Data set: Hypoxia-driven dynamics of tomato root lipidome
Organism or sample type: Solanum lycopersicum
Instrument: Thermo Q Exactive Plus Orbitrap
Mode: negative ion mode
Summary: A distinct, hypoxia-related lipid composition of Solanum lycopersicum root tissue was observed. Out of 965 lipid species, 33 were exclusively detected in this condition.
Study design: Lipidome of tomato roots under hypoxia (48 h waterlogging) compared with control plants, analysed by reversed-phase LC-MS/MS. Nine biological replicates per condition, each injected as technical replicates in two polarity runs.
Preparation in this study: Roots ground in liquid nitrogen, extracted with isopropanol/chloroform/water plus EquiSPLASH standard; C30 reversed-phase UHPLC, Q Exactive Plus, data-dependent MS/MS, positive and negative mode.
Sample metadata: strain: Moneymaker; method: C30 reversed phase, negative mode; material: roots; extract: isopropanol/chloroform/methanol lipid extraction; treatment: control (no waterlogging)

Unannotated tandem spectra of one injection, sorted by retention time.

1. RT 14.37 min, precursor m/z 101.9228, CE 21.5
70.976; 0.078 | 70.981; 0.054 | 99.924; 1.000 | 101.923; 0.636

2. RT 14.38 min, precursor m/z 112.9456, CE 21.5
68.994; 1.000

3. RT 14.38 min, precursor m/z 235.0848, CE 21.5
90.932; 0.775 | 102.932; 0.345 | 103.919; 0.193 | 106.927; 0.356 | 111.989; 0.197 | 128.985; 0.356 | 145.016; 1.000 | 146.959; 0.652 | 226.179; 0.199

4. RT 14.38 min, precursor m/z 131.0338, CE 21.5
85.065; 0.118 | 87.044; 0.332 | 99.924; 0.228 | 113.023; 0.052 | 113.925; 1.000 | 127.002; 0.051 | 131.034; 0.181

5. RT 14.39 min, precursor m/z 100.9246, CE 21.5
99.924; 0.340 | 100.897; 0.005 | 100.925; 0.292 | 100.932; 1.000 | 100.965; 0.009

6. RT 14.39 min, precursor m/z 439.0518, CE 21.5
68.994; 0.112 | 112.984; 0.775 | 163.034; 0.051 | 325.059; 1.000

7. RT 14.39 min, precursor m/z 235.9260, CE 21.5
68.957; 1.000 | 91.930; 0.081 | 103.919; 0.122 | 174.009; 0.169 | 176.025; 0.319 | 178.040; 0.412 | 190.927; 0.049

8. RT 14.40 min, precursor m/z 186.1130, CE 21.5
125.096; 0.513 | 128.037; 0.031 | 140.073; 0.034 | 141.127; 0.032 | 142.897; 0.122 | 158.892; 0.144 | 186.113; 1.000

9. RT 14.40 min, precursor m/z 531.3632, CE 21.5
65.819; 0.208 | 91.927; 0.243 | 97.265; 0.397 | 97.270; 0.245 | 100.755; 0.210 | 130.274; 0.210 | 132.317; 0.217 | 134.707; 0.232 | 219.301; 0.499 | 219.321; 0.268 | 219.694; 0.197 | 282.546; 0.238 | 310.148; 0.203 | 485.359; 1.000

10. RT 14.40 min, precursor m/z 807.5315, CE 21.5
163.033; 1.000 | 164.036; 0.312 | 165.028; 0.331 | 807.531; 0.408

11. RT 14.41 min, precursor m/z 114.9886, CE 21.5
68.994; 0.158 | 97.930; 0.122 | 99.924; 1.000

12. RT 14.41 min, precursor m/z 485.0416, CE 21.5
53.927; 0.052 | 53.930; 0.283 | 115.919; 0.072 | 147.056; 0.163 | 158.975; 0.140 | 162.026; 0.068 | 163.033; 1.000 | 457.362; 0.592

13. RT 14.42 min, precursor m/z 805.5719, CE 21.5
163.033; 1.000

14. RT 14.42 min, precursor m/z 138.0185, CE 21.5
76.877; 0.026 | 84.023; 0.030 | 108.020; 0.144 | 138.018; 1.000

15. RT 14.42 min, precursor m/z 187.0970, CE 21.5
125.096; 0.463 | 126.099; 0.027 | 134.875; 0.023 | 141.128; 0.023 | 142.897; 0.076 | 143.897; 0.110 | 158.892; 0.131 | 159.893; 0.191 | 187.097; 1.000

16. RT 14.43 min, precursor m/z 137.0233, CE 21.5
93.033; 1.000 | 108.021; 0.115 | 137.023; 0.878

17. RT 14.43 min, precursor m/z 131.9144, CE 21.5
71.101; 0.058 | 99.924; 0.059 | 100.932; 0.053 | 115.919; 1.000

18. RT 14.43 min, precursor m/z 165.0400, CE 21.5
57.975; 0.138 | 86.982; 0.047 | 121.028; 0.185 | 134.006; 0.121 | 149.009; 1.000 | 150.008; 0.068 | 165.040; 0.626

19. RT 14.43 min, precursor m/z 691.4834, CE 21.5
70.025; 0.169 | 70.030; 0.333 | 71.977; 0.043 | 96.078; 0.046 | 182.227; 0.049 | 183.797; 0.055 | 691.481; 1.000

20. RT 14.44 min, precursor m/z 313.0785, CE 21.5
75.007; 0.312 | 90.070; 0.053 | 91.021; 1.000 | 93.000; 0.042 | 255.233; 0.064 | 297.048; 0.052

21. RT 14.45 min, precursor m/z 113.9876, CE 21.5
68.994; 1.000 | 69.998; 0.863 | 97.930; 0.183 | 113.988; 0.217

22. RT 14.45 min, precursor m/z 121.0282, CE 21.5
52.898; 0.031 | 58.992; 0.030 | 121.028; 1.000

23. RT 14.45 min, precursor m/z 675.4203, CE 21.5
163.033; 1.000 | 409.159; 0.062 | 675.421; 0.200

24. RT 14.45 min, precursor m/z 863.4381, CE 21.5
163.033; 0.141 | 196.038; 0.090 | 219.236; 0.082 | 288.978; 0.085 | 453.278; 0.083 | 508.200; 0.066 | 509.198; 0.127 | 511.212; 0.413 | 527.207; 0.151 | 533.196; 0.095 | 535.213; 0.157 | 555.202; 1.000 | 579.200; 0.393 | 771.428; 0.681

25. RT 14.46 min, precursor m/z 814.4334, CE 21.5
141.959; 0.065 | 196.893; 0.061 | 205.932; 0.030 | 255.233; 0.048 | 391.222; 0.036 | 516.181; 0.031 | 576.290; 0.030 | 671.470; 0.036 | 754.392; 0.275 | 754.522; 0.055 | 761.085; 0.032 | 771.389; 0.056 | 796.424; 0.118 | 814.434; 1.000

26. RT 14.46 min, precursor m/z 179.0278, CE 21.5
84.989; 0.071 | 120.152; 0.052 | 146.047; 0.087 | 162.025; 0.058 | 174.945; 0.048 | 179.028; 1.000

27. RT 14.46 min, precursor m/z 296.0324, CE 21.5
94.083; 0.026 | 261.061; 0.025 | 296.032; 1.000

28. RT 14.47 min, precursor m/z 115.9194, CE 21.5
99.924; 0.117 | 115.919; 1.000

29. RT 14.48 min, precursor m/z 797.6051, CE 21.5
81.956; 0.054 | 241.217; 0.265 | 288.293; 0.841 | 466.294; 0.061 | 737.584; 1.000

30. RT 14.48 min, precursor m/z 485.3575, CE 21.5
53.930; 0.056 | 147.055; 0.032 | 158.974; 0.016 | 162.025; 0.015 | 163.033; 0.203 | 441.417; 0.009 | 457.363; 0.114 | 485.357; 1.000

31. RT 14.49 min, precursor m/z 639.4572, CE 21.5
69.099; 0.025 | 71.052; 0.046 | 163.033; 0.197 | 611.462; 0.077 | 639.457; 1.000

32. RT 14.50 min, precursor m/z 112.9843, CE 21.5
68.994; 1.000 | 112.984; 0.097

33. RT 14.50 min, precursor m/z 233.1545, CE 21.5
68.070; 0.008 | 219.093; 0.020 | 233.154; 1.000

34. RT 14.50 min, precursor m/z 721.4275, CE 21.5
152.995; 0.075 | 163.032; 0.053 | 255.233; 1.000 | 391.226; 0.085 | 465.263; 0.071 | 483.274; 0.056 | 675.420; 0.041

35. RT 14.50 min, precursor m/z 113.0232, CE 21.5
68.994; 1.000

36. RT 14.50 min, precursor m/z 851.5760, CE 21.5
69.969; 0.616 | 163.033; 1.000 | 210.089; 0.062 | 285.130; 0.069 | 324.654; 0.067 | 343.969; 0.076 | 371.754; 0.075 | 374.825; 0.070 | 401.435; 0.066 | 413.677; 0.063 | 545.551; 0.074 | 805.566; 0.148 | 851.585; 0.085

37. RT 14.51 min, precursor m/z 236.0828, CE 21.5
91.930; 0.268 | 103.919; 0.208 | 119.145; 0.124 | 174.009; 0.260 | 176.024; 0.805 | 178.040; 1.000 | 236.084; 0.151

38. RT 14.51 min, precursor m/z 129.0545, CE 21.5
52.817; 0.395 | 67.399; 0.336 | 80.238; 0.360 | 82.794; 0.310 | 85.028; 0.873 | 97.268; 1.000 | 98.638; 0.317 | 101.680; 0.341 | 129.054; 0.506

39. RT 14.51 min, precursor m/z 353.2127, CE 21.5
144.869; 0.033 | 247.921; 0.034 | 353.212; 1.000

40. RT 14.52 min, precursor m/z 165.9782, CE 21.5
57.975; 0.007 | 134.006; 0.008 | 165.978; 1.000

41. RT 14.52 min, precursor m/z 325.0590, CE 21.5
162.025; 0.283 | 163.033; 0.150 | 325.059; 1.000

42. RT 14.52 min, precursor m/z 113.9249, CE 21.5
57.919; 0.026 | 68.994; 0.651 | 69.998; 0.581 | 97.930; 0.102 | 113.925; 1.000

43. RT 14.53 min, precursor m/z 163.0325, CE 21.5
50.983; 0.039 | 57.052; 0.029 | 93.101; 0.031 | 118.924; 0.036 | 118.991; 0.157 | 119.049; 0.128 | 141.082; 0.032 | 163.032; 1.000

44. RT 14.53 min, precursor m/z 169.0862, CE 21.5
97.064; 0.108 | 125.060; 0.199 | 125.096; 1.000 | 169.086; 0.404

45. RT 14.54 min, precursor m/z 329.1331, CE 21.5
97.265; 0.130 | 97.515; 0.041 | 114.971; 0.048 | 163.033; 1.000 | 219.114; 0.073

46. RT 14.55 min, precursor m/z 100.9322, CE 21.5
74.910; 0.008 | 100.932; 1.000

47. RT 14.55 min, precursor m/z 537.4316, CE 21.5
51.039; 0.010 | 67.079; 0.010 | 82.936; 0.010 | 145.897; 0.010 | 309.005; 0.013 | 316.896; 0.011 | 537.432; 1.000

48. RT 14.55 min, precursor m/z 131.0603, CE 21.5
52.964; 0.020 | 71.928; 0.021 | 85.064; 0.034 | 87.044; 0.134 | 99.924; 0.032 | 113.925; 0.194 | 131.060; 1.000

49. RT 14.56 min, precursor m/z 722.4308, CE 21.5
152.995; 0.098 | 163.033; 0.208 | 164.036; 0.048 | 255.233; 1.000 | 256.236; 0.687 | 391.227; 0.053 | 392.229; 0.069 | 484.272; 0.049 | 676.424; 0.229

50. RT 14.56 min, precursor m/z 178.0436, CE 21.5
55.051; 0.051 | 81.960; 0.062 | 103.129; 0.052 | 120.862; 0.051 | 162.025; 0.640 | 174.009; 0.088 | 178.043; 1.000

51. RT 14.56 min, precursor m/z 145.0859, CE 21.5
83.049; 0.084 | 100.932; 0.425 | 101.059; 0.090 | 101.932; 0.044 | 115.919; 1.000 | 116.919; 0.088

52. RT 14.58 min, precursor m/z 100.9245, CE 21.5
99.924; 0.330 | 100.925; 0.299 | 100.932; 1.000 | 100.966; 0.028

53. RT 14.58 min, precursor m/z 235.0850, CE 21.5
54.006; 0.204 | 90.932; 0.565 | 106.928; 0.250 | 128.984; 0.331 | 144.874; 0.213 | 145.016; 1.000 | 146.958; 0.726 | 173.012; 0.389

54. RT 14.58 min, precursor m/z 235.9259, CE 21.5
70.043; 0.102 | 91.930; 0.122 | 103.919; 0.115 | 174.008; 0.150 | 176.025; 0.874 | 178.040; 1.000

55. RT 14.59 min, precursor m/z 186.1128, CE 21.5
79.984; 0.043 | 125.096; 0.561 | 142.095; 0.041 | 142.897; 0.046 | 158.892; 0.070 | 186.113; 1.000

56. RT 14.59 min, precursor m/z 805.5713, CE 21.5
163.033; 1.000

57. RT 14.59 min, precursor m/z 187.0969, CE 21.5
59.012; 0.030 | 79.963; 0.028 | 113.925; 0.030 | 125.096; 0.467 | 142.897; 0.053 | 143.070; 0.034 | 143.898; 0.060 | 145.005; 0.023 | 158.892; 0.100 | 159.893; 0.118 | 169.086; 0.031 | 187.097; 1.000

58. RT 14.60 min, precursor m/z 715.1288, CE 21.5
255.233; 0.324 | 256.236; 0.041 | 279.233; 1.000 | 280.236; 0.155 | 452.279; 0.068

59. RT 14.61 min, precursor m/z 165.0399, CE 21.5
57.974; 0.058 | 121.028; 0.098 | 134.006; 0.099 | 149.009; 1.000 | 165.040; 0.651

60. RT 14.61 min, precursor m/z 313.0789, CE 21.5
71.100; 0.183 | 75.007; 0.196 | 91.021; 1.000 | 206.861; 0.040 | 225.117; 0.042 | 297.047; 0.074

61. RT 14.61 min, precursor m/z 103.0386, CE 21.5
57.033; 1.000 | 59.049; 0.212 | 63.899; 0.089 | 100.924; 0.129 | 103.039; 0.305

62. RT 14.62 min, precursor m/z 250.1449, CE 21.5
53.916; 0.034 | 103.919; 0.039 | 105.971; 0.035 | 134.986; 0.064 | 190.811; 0.035 | 250.145; 1.000

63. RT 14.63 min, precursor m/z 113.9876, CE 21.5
68.994; 1.000 | 69.998; 0.880 | 97.930; 0.185 | 113.988; 0.146

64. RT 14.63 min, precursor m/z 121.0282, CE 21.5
63.947; 0.048 | 65.925; 0.052 | 85.120; 0.039 | 103.999; 0.039 | 121.028; 1.000

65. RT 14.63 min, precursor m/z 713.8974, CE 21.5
255.233; 0.318 | 279.233; 1.000 | 452.279; 0.079

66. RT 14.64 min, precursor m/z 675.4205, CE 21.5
163.033; 1.000 | 675.420; 0.211

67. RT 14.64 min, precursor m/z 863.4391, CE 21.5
219.180; 0.085 | 255.233; 0.059 | 270.966; 0.113 | 288.977; 0.057 | 452.277; 0.118 | 453.281; 0.091 | 509.201; 0.144 | 511.212; 0.394 | 527.206; 0.183 | 535.211; 0.160 | 555.201; 1.000 | 579.202; 0.428 | 771.429; 0.611 | 863.428; 0.089

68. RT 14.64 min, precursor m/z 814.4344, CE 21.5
141.959; 0.061 | 196.894; 0.054 | 237.953; 0.027 | 279.233; 0.059 | 391.225; 0.051 | 516.180; 0.034 | 540.186; 0.039 | 630.402; 0.029 | 671.462; 0.043 | 712.494; 0.050 | 754.386; 0.290 | 771.392; 0.039 | 796.422; 0.120 | 814.433; 1.000

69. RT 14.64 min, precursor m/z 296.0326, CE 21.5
56.948; 0.021 | 71.007; 0.084 | 71.012; 0.043 | 181.789; 0.026 | 189.188; 0.024 | 296.032; 1.000

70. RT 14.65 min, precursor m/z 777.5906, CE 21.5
125.096; 1.000 | 163.032; 0.101 | 169.086; 0.107 | 237.007; 0.067 | 243.123; 0.095 | 255.234; 0.158 | 261.134; 0.089 | 295.228; 0.246 | 302.921; 0.073 | 423.452; 0.085 | 499.364; 0.566 | 539.359; 0.223 | 733.953; 0.086 | 777.588; 0.367

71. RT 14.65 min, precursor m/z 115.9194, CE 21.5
99.924; 0.127 | 115.919; 1.000

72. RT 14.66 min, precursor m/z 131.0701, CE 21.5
59.030; 0.155 | 85.064; 0.251 | 87.044; 0.965 | 91.015; 0.196 | 93.950; 0.161 | 99.924; 0.265 | 113.925; 1.000

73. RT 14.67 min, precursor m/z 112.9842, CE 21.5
68.994; 1.000 | 112.984; 0.103

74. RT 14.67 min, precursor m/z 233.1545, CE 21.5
53.066; 0.009 | 57.900; 0.009 | 76.031; 0.009 | 83.049; 0.011 | 178.968; 0.009 | 206.785; 0.010 | 233.154; 1.000

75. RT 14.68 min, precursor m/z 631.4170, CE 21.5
52.974; 0.341 | 146.166; 0.365 | 240.160; 0.384 | 585.411; 1.000 | 609.500; 0.450

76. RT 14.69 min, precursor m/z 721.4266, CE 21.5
163.033; 1.000 | 172.896; 0.078 | 255.122; 0.095 | 255.233; 0.274 | 319.387; 0.084 | 590.997; 0.083 | 675.421; 0.900

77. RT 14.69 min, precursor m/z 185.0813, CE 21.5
125.096; 0.215 | 141.091; 1.000 | 156.894; 0.394 | 185.082; 0.673

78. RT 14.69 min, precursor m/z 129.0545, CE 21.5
62.914; 0.510 | 83.999; 0.619 | 85.028; 1.000 | 101.022; 0.640 | 111.008; 0.602

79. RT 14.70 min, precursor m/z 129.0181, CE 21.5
70.891; 1.000 | 85.028; 0.545 | 99.924; 0.241 | 129.018; 0.485

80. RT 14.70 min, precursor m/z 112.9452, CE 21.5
68.994; 1.000

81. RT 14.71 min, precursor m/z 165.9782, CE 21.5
57.975; 0.006 | 134.006; 0.010 | 165.978; 1.000

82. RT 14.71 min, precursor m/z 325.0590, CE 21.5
162.025; 0.303 | 163.033; 0.158 | 325.059; 1.000

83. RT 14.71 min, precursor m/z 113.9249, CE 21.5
68.994; 0.877 | 69.998; 0.850 | 97.930; 0.148 | 113.925; 1.000

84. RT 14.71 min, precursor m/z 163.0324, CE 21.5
67.917; 0.028 | 118.991; 0.088 | 119.049; 0.127 | 153.193; 0.041 | 163.033; 1.000

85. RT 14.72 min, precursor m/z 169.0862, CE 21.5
62.940; 0.073 | 71.049; 0.083 | 97.065; 0.102 | 125.059; 0.208 | 125.096; 1.000 | 169.086; 0.334

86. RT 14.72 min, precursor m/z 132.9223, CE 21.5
100.932; 0.059 | 115.919; 1.000 | 132.922; 0.190

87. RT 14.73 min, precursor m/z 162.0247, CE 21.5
65.884; 0.341 | 116.920; 0.464 | 117.918; 0.777 | 118.923; 0.403 | 118.991; 1.000 | 119.049; 0.938

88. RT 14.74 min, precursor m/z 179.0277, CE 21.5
58.913; 0.042 | 59.012; 0.056 | 82.081; 0.042 | 84.989; 0.064 | 89.023; 0.051 | 127.951; 0.044 | 134.987; 0.063 | 146.047; 0.113 | 150.954; 0.054 | 162.025; 0.069 | 179.028; 1.000

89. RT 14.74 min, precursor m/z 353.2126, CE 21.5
57.067; 0.026 | 316.988; 0.029 | 353.213; 1.000

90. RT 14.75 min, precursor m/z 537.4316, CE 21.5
537.261; 0.007 | 537.296; 0.005 | 537.431; 1.000 | 537.568; 0.005 | 537.602; 0.007

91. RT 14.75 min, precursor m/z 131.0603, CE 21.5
58.979; 0.019 | 85.065; 0.043 | 87.044; 0.108 | 99.924; 0.057 | 113.022; 0.031 | 113.925; 0.173 | 131.060; 1.000
